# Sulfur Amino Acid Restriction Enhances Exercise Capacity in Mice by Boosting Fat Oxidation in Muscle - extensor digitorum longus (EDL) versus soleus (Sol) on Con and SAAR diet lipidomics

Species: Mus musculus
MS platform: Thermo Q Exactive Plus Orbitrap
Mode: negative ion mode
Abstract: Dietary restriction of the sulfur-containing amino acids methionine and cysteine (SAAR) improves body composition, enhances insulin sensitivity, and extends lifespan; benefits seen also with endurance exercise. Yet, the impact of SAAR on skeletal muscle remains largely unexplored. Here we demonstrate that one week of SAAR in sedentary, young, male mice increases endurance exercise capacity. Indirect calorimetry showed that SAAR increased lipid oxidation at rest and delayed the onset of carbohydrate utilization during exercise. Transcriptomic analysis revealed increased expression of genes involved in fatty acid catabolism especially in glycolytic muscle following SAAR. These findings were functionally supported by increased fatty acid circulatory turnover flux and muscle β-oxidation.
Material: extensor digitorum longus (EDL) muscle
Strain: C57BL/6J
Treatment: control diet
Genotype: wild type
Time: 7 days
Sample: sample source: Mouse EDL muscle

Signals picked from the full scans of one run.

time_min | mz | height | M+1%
7.18 | 289.145 | 3.2e5 | -
7.18 | 281.139 | 3.0e5 | -
7.18 | 347.244 | 2.4e5 | -
7.18 | 249.113 | 1.6e5 | -
7.18 | 555.354 | 1.6e5 | -
7.18 | 323.107 | 1.6e5 | -
7.18 | 523.327 | 9.8e4 | -
7.21 | 457.317 | 2.8e5 | -
7.21 | 367.177 | 2.0e5 | -
7.21 | 379.203 | 1.9e5 | -
7.21 | 201.150 | 1.6e5 | -
7.21 | 239.075 | 1.6e5 | -
7.21 | 401.197 | 1.5e5 | -
7.21 | 445.199 | 1.3e5 | -
7.21 | 454.317 | 1.2e5 | -
7.21 | 475.285 | 1.1e5 | -
7.23 | 309.207 | 5.9e5 | 18
7.23 | 251.202 | 4.9e5 | -
7.23 | 379.156 | 3.1e5 | -
7.23 | 395.280 | 2.2e5 | -
7.23 | 525.343 | 1.8e5 | -
7.23 | 501.344 | 1.4e5 | -
7.23 | 363.218 | 1.1e5 | -
7.23 | 569.370 | 1.1e5 | -
7.25 | 455.302 | 3.1e5 | -
7.25 | 263.129 | 3.0e5 | -
7.25 | 393.229 | 2.7e5 | -
7.25 | 499.328 | 2.5e5 | -
7.25 | 471.333 | 2.1e5 | -
7.25 | 495.333 | 2.0e5 | -
7.25 | 467.244 | 1.5e5 | -
7.25 | 350.126 | 1.5e5 | -
7.25 | 494.049 | 1.4e5 | -
7.25 | 496.046 | 1.3e5 | -
7.25 | 300.254 | 1.3e5 | -
7.25 | 330.237 | 1.3e5 | -
7.25 | 415.211 | 1.3e5 | -
7.25 | 355.112 | 1.1e5 | -
7.25 | 268.200 | 9.1e4 | -
7.25 | 581.370 | 8.3e4 | -
7.28 | 369.183 | 2.1e5 | -
7.28 | 257.095 | 1.2e5 | -
7.28 | 479.301 | 1.1e5 | -
7.28 | 705.407 | 1.0e5 | -
7.28 | 411.158 | 9.0e4 | -
7.30 | 369.265 | 7.6e5 | 27
7.30 | 363.114 | 6.1e5 | 17
7.30 | 469.317 | 3.0e5 | 25
7.30 | 430.316 | 1.5e5 | -
7.30 | 401.291 | 1.5e5 | -
7.30 | 391.213 | 9.4e4 | -
7.30 | 241.108 | 8.0e4 | -
7.32 | 343.249 | 6.8e5 | 19
7.32 | 427.307 | 4.2e5 | 30
7.32 | 329.270 | 2.6e5 | -
7.32 | 419.243 | 1.8e5 | -
7.32 | 527.359 | 1.6e5 | -
7.32 | 235.098 | 1.6e5 | -
7.32 | 431.338 | 1.6e5 | -
7.32 | 661.382 | 1.5e5 | -
7.32 | 437.255 | 1.2e5 | -
7.32 | 426.295 | 1.1e5 | -
7.32 | 631.369 | 8.3e4 | -
7.32 | 278.148 | 7.9e4 | -
7.35 | 273.090 | 8.4e5 | 15
7.35 | 357.265 | 6.7e5 | 20
7.35 | 403.153 | 4.2e5 | -
7.35 | 299.027 | 4.1e5 | -
7.35 | 343.192 | 2.9e5 | -
7.35 | 701.333 | 2.9e5 | 50
7.35 | 381.106 | 2.4e5 | -
7.35 | 617.357 | 1.8e5 | -
7.35 | 323.169 | 1.5e5 | -
7.35 | 495.216 | 1.4e5 | -
7.35 | 498.344 | 1.3e5 | -
7.35 | 451.307 | 1.2e5 | -
7.35 | 597.364 | 8.1e4 | -
7.37 | 345.207 | 7.2e5 | 24
7.37 | 379.109 | 3.6e5 | -
7.37 | 489.249 | 3.3e5 | 27
7.37 | 359.048 | 3.1e5 | -
7.37 | 529.305 | 2.9e5 | -
7.37 | 305.176 | 2.8e5 | -
7.37 | 513.343 | 2.2e5 | -
7.37 | 361.215 | 1.4e5 | -
7.37 | 415.307 | 1.3e5 | -
7.37 | 463.255 | 1.2e5 | -
7.37 | 450.359 | 9.2e4 | -
7.37 | 335.420 | 9.1e4 | -
7.37 | 494.031 | 8.5e4 | -
7.39 | 441.253 | 8.0e5 | 22
7.39 | 413.291 | 6.7e5 | 27
7.39 | 485.279 | 4.5e5 | 24
7.39 | 343.213 | 4.3e5 | 20
7.39 | 275.169 | 3.7e5 | -
7.39 | 481.317 | 2.1e5 | -
7.39 | 327.161 | 1.8e5 | -
7.39 | 245.095 | 1.4e5 | -
7.39 | 373.214 | 1.2e5 | -
7.39 | 407.244 | 1.2e5 | -
7.39 | 583.385 | 1.1e5 | -
7.39 | 597.401 | 9.5e4 | -
7.39 | 571.386 | 9.3e4 | -
7.39 | 497.168 | 7.8e4 | -
7.42 | 314.078 | 4.6e5 | -
7.42 | 441.322 | 4.1e5 | 33
7.42 | 315.075 | 3.3e5 | -
7.42 | 298.046 | 3.2e5 | -
7.42 | 299.044 | 2.3e5 | -
7.42 | 331.155 | 1.8e5 | -
7.42 | 234.126 | 1.6e5 | -
7.42 | 503.229 | 1.5e5 | -
7.42 | 369.127 | 1.2e5 | -
7.42 | 389.246 | 1.0e5 | -
7.42 | 221.118 | 9.6e4 | -
7.42 | 492.034 | 9.5e4 | -
7.42 | 287.202 | 9.2e4 | -
7.42 | 219.139 | 9.0e4 | -
7.42 | 205.160 | 8.9e4 | -
7.42 | 391.285 | 8.8e4 | -
7.42 | 433.236 | 8.6e4 | -
7.42 | 396.146 | 8.5e4 | -
7.44 | 409.296 | 4.0e5 | 27
7.44 | 251.129 | 3.8e5 | -
7.44 | 393.172 | 2.9e5 | -
7.44 | 474.343 | 1.3e5 | -
7.44 | 418.230 | 9.2e4 | -
7.44 | 415.166 | 8.7e4 | -
7.44 | 546.328 | 8.1e4 | -
7.44 | 350.242 | 7.9e4 | -
7.46 | 459.231 | 4.2e5 | 30
7.46 | 407.280 | 1.6e5 | -
7.46 | 337.166 | 1.2e5 | -
7.49 | 761.392 | 2.8e5 | 59
7.49 | 277.217 | 2.1e5 | -
7.49 | 330.180 | 1.1e5 | -
7.49 | 396.312 | 1.1e5 | -
7.49 | 585.401 | 1.0e5 | -
7.49 | 223.170 | 1.0e5 | -
7.49 | 283.171 | 9.2e4 | -
7.51 | 339.254 | 8.4e5 | 21
7.51 | 232.111 | 5.1e5 | -
7.51 | 233.119 | 4.1e5 | -
7.51 | 215.165 | 3.7e5 | -
7.51 | 456.332 | 3.6e5 | 31
7.51 | 343.155 | 3.0e5 | -
7.51 | 273.150 | 2.7e5 | -
7.51 | 341.212 | 2.0e5 | -
7.51 | 232.098 | 1.9e5 | -
7.51 | 485.349 | 1.8e5 | -
7.51 | 347.223 | 1.3e5 | -
7.51 | 403.224 | 1.2e5 | -
7.51 | 465.286 | 9.0e4 | -
7.53 | 343.228 | 6.4e5 | 26
7.53 | 483.333 | 4.4e5 | 32
7.53 | 281.212 | 3.1e5 | -
7.53 | 451.270 | 1.5e5 | -
7.53 | 509.348 | 1.4e5 | -
7.53 | 205.123 | 1.1e5 | -
7.56 | 231.139 | 6.4e5 | 16
7.56 | 429.334 | 4.3e5 | 23
7.56 | 439.307 | 3.3e5 | -
7.56 | 446.276 | 1.5e5 | -
7.56 | 419.257 | 1.5e5 | -
7.56 | 465.322 | 1.4e5 | -
7.56 | 519.296 | 1.4e5 | -
7.56 | 283.080 | 1.0e5 | -
7.56 | 255.176 | 1.0e5 | -
7.56 | 543.390 | 8.8e4 | -
7.56 | 224.137 | 8.4e4 | -
7.56 | 557.406 | 8.3e4 | -
7.56 | 357.170 | 8.0e4 | -
7.58 | 475.262 | 5.6e5 | 27
7.58 | 297.127 | 4.0e5 | -
7.58 | 229.181 | 3.4e5 | -
7.58 | 265.181 | 2.9e5 | -
7.58 | 423.312 | 2.3e5 | -
7.58 | 287.166 | 2.2e5 | -
7.58 | 309.150 | 1.8e5 | -
7.58 | 299.123 | 1.7e5 | -
7.58 | 337.185 | 1.4e5 | -
7.58 | 459.289 | 1.3e5 | -
7.58 | 263.950 | 1.3e5 | -
7.58 | 321.220 | 1.3e5 | -
7.58 | 222.077 | 1.1e5 | -
7.58 | 526.316 | 1.0e5 | -
7.58 | 210.077 | 1.0e5 | -
7.58 | 530.333 | 9.8e4 | -
7.58 | 310.993 | 9.2e4 | -
7.58 | 543.216 | 9.1e4 | -
7.58 | 310.211 | 9.0e4 | -
7.58 | 389.247 | 8.3e4 | -
7.58 | 503.315 | 8.3e4 | -
7.58 | 445.273 | 7.8e4 | -
7.58 | 551.359 | 7.8e4 | -
7.60 | 497.349 | 2.7e5 | -
7.60 | 351.254 | 2.4e5 | -
7.60 | 221.191 | 2.1e5 | -
7.60 | 289.181 | 1.5e5 | -
7.60 | 357.208 | 1.4e5 | -
7.60 | 447.289 | 1.2e5 | -
7.60 | 203.108 | 1.1e5 | -
7.60 | 461.268 | 9.8e4 | -
7.60 | 319.155 | 9.6e4 | -
7.60 | 315.137 | 9.2e4 | -
7.60 | 243.124 | 8.7e4 | -
7.60 | 611.417 | 8.0e4 | -
7.60 | 367.168 | 7.9e4 | -
7.63 | 315.254 | 6.6e5 | 17
7.63 | 277.145 | 5.0e5 | 17
7.63 | 467.338 | 2.7e5 | 26
7.63 | 303.160 | 1.7e5 | -
7.63 | 295.175 | 1.5e5 | -
7.63 | 433.215 | 1.5e5 | -
7.63 | 555.391 | 1.4e5 | -
7.63 | 383.143 | 1.3e5 | -
7.65 | 397.296 | 6.0e5 | 28
7.65 | 315.161 | 5.7e5 | 23
7.65 | 301.145 | 4.1e5 | -
7.65 | 407.187 | 3.6e5 | 25
7.65 | 500.359 | 1.9e5 | 38
7.65 | 285.186 | 1.6e5 | -
7.65 | 357.301 | 1.1e5 | -
7.65 | 544.349 | 1.1e5 | -
7.65 | 500.058 | 1.0e5 | -
7.65 | 433.273 | 8.8e4 | -
7.65 | 479.338 | 8.0e4 | -
7.67 | 287.223 | 5.7e5 | 22
7.67 | 498.061 | 2.9e5 | -
7.67 | 279.197 | 1.9e5 | -
7.67 | 397.200 | 1.6e5 | -
7.67 | 435.147 | 1.5e5 | -
7.67 | 451.152 | 9.7e4 | -
7.67 | 476.037 | 8.9e4 | -
7.67 | 435.275 | 8.3e4 | -
7.67 | 478.035 | 8.3e4 | -
7.67 | 480.051 | 7.8e4 | -
7.70 | 496.064 | 3.4e5 | -
7.70 | 513.380 | 1.5e5 | -
7.70 | 553.375 | 1.2e5 | -
7.70 | 410.162 | 9.7e4 | -
7.72 | 220.147 | 4.3e5 | -
7.72 | 355.204 | 3.3e5 | 26
7.72 | 453.322 | 2.3e5 | -
7.72 | 231.175 | 1.9e5 | -
7.72 | 324.192 | 1.2e5 | -
7.72 | 322.211 | 1.0e5 | -
7.72 | 537.359 | 8.8e4 | -
7.74 | 552.331 | 3.6e5 | 32
7.74 | 291.197 | 2.4e5 | -
7.74 | 239.067 | 2.0e5 | -
7.74 | 422.327 | 2.0e5 | -
7.74 | 541.375 | 1.8e5 | -
7.74 | 564.352 | 1.6e5 | -
7.74 | 375.217 | 1.3e5 | -
7.74 | 429.204 | 1.2e5 | -
7.74 | 478.054 | 8.8e4 | -
7.74 | 411.158 | 8.0e4 | -
7.77 | 369.301 | 8.0e5 | 23
7.77 | 365.270 | 6.2e5 | 29
7.77 | 555.323 | 5.6e5 | 25
7.77 | 371.280 | 3.9e5 | 31
7.77 | 477.187 | 2.8e5 | -
7.77 | 499.364 | 2.6e5 | -
7.77 | 323.259 | 1.9e5 | -
7.77 | 649.411 | 1.4e5 | -
7.77 | 492.201 | 1.4e5 | -
7.77 | 595.312 | 1.4e5 | -
7.77 | 631.401 | 1.2e5 | -
7.77 | 382.305 | 1.1e5 | -
7.77 | 413.195 | 1.1e5 | -
7.77 | 493.354 | 1.0e5 | -
7.77 | 517.331 | 9.5e4 | -
7.77 | 489.335 | 9.3e4 | -
7.77 | 474.307 | 8.7e4 | -
7.77 | 213.113 | 7.9e4 | -
7.77 | 297.171 | 7.9e4 | -
7.79 | 337.206 | 8.0e5 | 16
7.79 | 627.370 | 4.2e5 | 39
7.79 | 371.140 | 3.5e5 | -
7.79 | 469.354 | 3.5e5 | 31
7.79 | 478.016 | 3.4e5 | -
7.79 | 567.297 | 2.9e5 | 42
7.79 | 649.351 | 2.6e5 | -
7.79 | 511.364 | 2.4e5 | 32
7.79 | 587.265 | 2.4e5 | -
7.79 | 611.434 | 2.2e5 | -
7.79 | 379.216 | 2.1e5 | -
7.79 | 736.516 | 1.9e5 | -
7.79 | 350.233 | 1.8e5 | -
7.79 | 398.159 | 1.6e5 | -
7.79 | 409.169 | 1.5e5 | -
7.79 | 537.379 | 1.3e5 | -
7.79 | 527.395 | 1.2e5 | -
7.79 | 322.239 | 1.2e5 | -
7.79 | 438.359 | 1.1e5 | -
7.79 | 701.391 | 9.7e4 | -
7.79 | 581.406 | 9.5e4 | -
7.79 | 250.145 | 9.4e4 | -
7.79 | 257.140 | 9.2e4 | -
7.79 | 432.296 | 9.1e4 | -
7.79 | 532.349 | 9.0e4 | -
7.79 | 361.238 | 8.7e4 | -
7.79 | 542.161 | 8.5e4 | -
7.79 | 349.215 | 8.0e4 | -
7.81 | 305.212 | 8.3e5 | 26
7.81 | 411.312 | 6.9e5 | 27
7.81 | 385.296 | 6.8e5 | 23
7.81 | 285.244 | 4.5e5 | 17
7.81 | 379.248 | 3.8e5 | 25
7.81 | 379.285 | 3.5e5 | 20
7.81 | 508.045 | 2.4e5 | -
7.81 | 443.338 | 1.1e5 | -
7.81 | 485.385 | 1.1e5 | -
7.81 | 498.352 | 8.2e4 | -
7.84 | 427.210 | 3.5e5 | 29
7.84 | 506.049 | 2.8e5 | -
7.84 | 430.353 | 2.5e5 | 32
7.84 | 423.074 | 2.1e5 | -
7.84 | 371.317 | 2.0e5 | -
7.84 | 327.233 | 1.7e5 | -
7.84 | 303.233 | 1.4e5 | -
7.84 | 569.406 | 1.3e5 | -
7.84 | 659.395 | 1.1e5 | -
7.84 | 701.286 | 1.1e5 | -
7.84 | 567.391 | 1.1e5 | -
7.84 | 309.102 | 9.5e4 | -
7.84 | 471.370 | 9.0e4 | -
7.84 | 452.347 | 9.0e4 | -
7.84 | 468.341 | 8.1e4 | -
7.86 | 399.312 | 5.2e5 | 26
7.86 | 303.196 | 3.7e5 | 25
7.86 | 481.353 | 2.1e5 | -
7.86 | 437.327 | 1.4e5 | -
7.86 | 329.161 | 1.2e5 | -
7.86 | 255.176 | 1.0e5 | -
7.86 | 397.159 | 9.9e4 | -
7.86 | 425.071 | 8.9e4 | -
7.86 | 557.337 | 8.1e4 | -
7.88 | 381.232 | 5.4e5 | 20
7.88 | 309.244 | 3.8e5 | 25
7.88 | 469.283 | 2.8e5 | -
7.88 | 421.205 | 2.6e5 | -
7.88 | 513.309 | 1.9e5 | -
7.88 | 543.317 | 1.3e5 | -
7.88 | 514.339 | 1.0e5 | -
7.88 | 409.200 | 1.0e5 | -
7.88 | 357.171 | 8.8e4 | -
7.88 | 269.353 | 8.4e4 | -
7.88 | 540.330 | 8.4e4 | -
7.88 | 273.186 | 8.2e4 | -
7.91 | 425.258 | 4.0e5 | 24
7.91 | 398.327 | 2.4e5 | 32
7.91 | 603.349 | 2.2e5 | -
7.93 | 291.160 | 4.5e5 | 21
7.93 | 349.238 | 3.9e5 | -
7.93 | 553.281 | 3.2e5 | 39
7.93 | 483.369 | 3.0e5 | 34
7.93 | 311.142 | 2.3e5 | -
7.93 | 540.352 | 2.2e5 | 29
7.93 | 414.359 | 2.1e5 | -
7.93 | 329.212 | 2.1e5 | -
7.93 | 236.988 | 1.7e5 | -
7.93 | 403.262 | 1.7e5 | -
7.93 | 238.985 | 1.1e5 | -
7.93 | 531.275 | 9.3e4 | -
7.93 | 449.290 | 8.0e4 | -
7.95 | 495.369 | 1.4e5 | -
7.95 | 383.317 | 1.3e5 | -
7.95 | 393.264 | 1.2e5 | -
7.95 | 301.239 | 9.6e4 | -
7.95 | 333.156 | 8.0e4 | -
7.98 | 313.275 | 6.4e5 | 19
7.98 | 607.424 | 1.4e5 | -
7.98 | 634.444 | 1.4e5 | -
7.98 | 584.272 | 1.3e5 | -
7.98 | 431.293 | 1.2e5 | -
7.98 | 457.354 | 1.2e5 | -
7.98 | 504.309 | 1.2e5 | -
7.98 | 581.297 | 1.1e5 | -
7.98 | 683.322 | 9.6e4 | -
7.98 | 631.469 | 9.4e4 | -
8.00 | 455.338 | 7.1e5 | 33
8.00 | 603.369 | 5.0e5 | -
8.00 | 703.407 | 2.8e5 | 45
8.00 | 461.342 | 1.2e5 | -
8.00 | 479.315 | 1.0e5 | -
8.00 | 401.232 | 9.5e4 | -
8.00 | 507.348 | 8.8e4 | -
8.00 | 521.743 | 8.5e4 | -
8.00 | 505.314 | 8.0e4 | -
8.02 | 343.170 | 5.1e5 | 26
8.02 | 497.319 | 4.9e5 | 27
8.02 | 476.338 | 3.4e5 | 34
8.02 | 451.343 | 3.0e5 | -
8.02 | 452.294 | 1.4e5 | -
8.02 | 354.338 | 1.1e5 | -
8.02 | 554.303 | 1.1e5 | -
8.02 | 524.337 | 1.0e5 | -
8.02 | 572.381 | 8.5e4 | -
